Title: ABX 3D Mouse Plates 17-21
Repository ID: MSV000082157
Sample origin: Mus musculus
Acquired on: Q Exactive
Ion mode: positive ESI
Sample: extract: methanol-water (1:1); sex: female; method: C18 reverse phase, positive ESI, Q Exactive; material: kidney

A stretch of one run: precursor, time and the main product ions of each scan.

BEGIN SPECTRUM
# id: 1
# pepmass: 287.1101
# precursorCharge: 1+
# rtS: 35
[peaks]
70.0658 : 23 / 72.0865 : 5 / 255.0840 : 78 / 269.0997 : 12 / 287.1095 : 100
END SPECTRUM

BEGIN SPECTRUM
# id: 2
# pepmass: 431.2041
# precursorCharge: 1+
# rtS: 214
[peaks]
109.9567 : 6 / 128.1132 : 4 / 299.0453 : 5 / 431.2043 : 100
END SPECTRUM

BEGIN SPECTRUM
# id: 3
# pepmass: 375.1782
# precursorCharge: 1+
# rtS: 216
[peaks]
78.9707 : 6 / 103.9316 : 6 / 172.1348 : 6 / 375.1765 : 100
END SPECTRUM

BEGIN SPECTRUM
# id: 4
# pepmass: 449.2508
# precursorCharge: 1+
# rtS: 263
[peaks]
50.0417 : 3 / 123.0552 : 5 / 449.2533 : 100
END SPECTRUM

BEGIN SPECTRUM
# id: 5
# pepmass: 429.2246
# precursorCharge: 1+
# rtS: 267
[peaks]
67.0546 : 7 / 72.9484 : 5 / 105.0701 : 8 / 184.0794 : 7 / 276.2324 : 11 / 368.2795 : 10 / 373.9091 : 7 / 410.2899 : 12 / 429.2292 : 100
END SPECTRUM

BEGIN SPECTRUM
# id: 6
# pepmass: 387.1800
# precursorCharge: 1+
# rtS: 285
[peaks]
71.0857 : 7 / 86.0600 : 9 / 107.0858 : 10 / 111.9569 : 5 / 125.0961 : 9 / 172.8373 : 5 / 203.1283 : 11 / 218.0400 : 5 / 230.1751 : 7 / 235.0216 : 5 /
241.9796 : 5 / 305.6691 : 6 / 308.2571 : 7 / 387.1760 : 100
END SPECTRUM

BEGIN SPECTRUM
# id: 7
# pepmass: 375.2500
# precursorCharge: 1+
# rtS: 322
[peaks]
55.0183 : 37 / 67.0546 : 68 / 71.0859 : 78 / 79.0545 : 86 / 81.0700 : 72 / 93.0701 : 68 / 95.0853 : 74 / 99.0801 : 77 / 107.0858 : 57 / 117.0697 : 100 /
129.0549 : 53 / 129.0699 : 68 / 131.0854 : 59 / 133.1011 : 54 / 141.1285 : 51 / 166.0256 : 41 / 171.1155 : 45 / 185.1311 : 61 / 210.1364 : 41 / 235.0930 : 50 /
375.2537 : 99
END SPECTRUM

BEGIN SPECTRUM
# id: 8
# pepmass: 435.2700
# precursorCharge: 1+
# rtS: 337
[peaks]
62.0102 : 2 / 127.0133 : 2 / 183.9159 : 2 / 184.0728 : 5 / 322.7496 : 2 / 435.2723 : 100
END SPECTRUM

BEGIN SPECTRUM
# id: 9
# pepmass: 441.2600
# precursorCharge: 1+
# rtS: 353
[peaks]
85.0285 : 13 / 95.0854 : 7 / 105.0247 : 5 / 168.0733 : 6 / 182.2319 : 5 / 184.0738 : 6 / 214.0738 : 5 / 235.9742 : 5 / 299.2573 : 9 / 441.2613 : 100
END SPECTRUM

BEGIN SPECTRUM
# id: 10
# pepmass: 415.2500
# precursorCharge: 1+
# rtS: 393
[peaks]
67.0396 : 5 / 184.0729 : 28 / 351.1860 : 26 / 415.2458 : 100
END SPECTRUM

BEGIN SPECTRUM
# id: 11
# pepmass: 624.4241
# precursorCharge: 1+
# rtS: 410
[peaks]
60.0812 : 3 / 86.0965 : 15 / 124.9997 : 5 / 184.0733 : 100 / 185.0766 : 11
END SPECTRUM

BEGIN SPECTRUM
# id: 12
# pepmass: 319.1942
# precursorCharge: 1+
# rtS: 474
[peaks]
56.9652 : 11 / 71.9521 : 3 / 272.9103 : 2 / 300.8936 : 2 / 319.1943 : 100
END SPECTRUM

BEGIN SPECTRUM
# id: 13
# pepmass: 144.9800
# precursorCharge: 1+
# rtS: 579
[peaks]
62.9294 : 21 / 103.9554 : 10 / 120.9648 : 3 / 121.9661 : 100 / 144.9821 : 3
END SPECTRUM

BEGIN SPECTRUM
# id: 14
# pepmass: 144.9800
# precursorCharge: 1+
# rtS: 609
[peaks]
62.9295 : 17 / 103.9554 : 10 / 121.9661 : 100 / 144.9822 : 4
END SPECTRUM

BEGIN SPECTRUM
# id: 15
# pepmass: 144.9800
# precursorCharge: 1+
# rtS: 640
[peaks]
62.9295 : 18 / 103.9556 : 11 / 121.9662 : 100 / 144.9822 : 3
END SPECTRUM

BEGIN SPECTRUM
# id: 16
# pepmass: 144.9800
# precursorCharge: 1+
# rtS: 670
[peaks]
62.9295 : 21 / 103.9556 : 10 / 121.9662 : 100 / 144.9820 : 4
END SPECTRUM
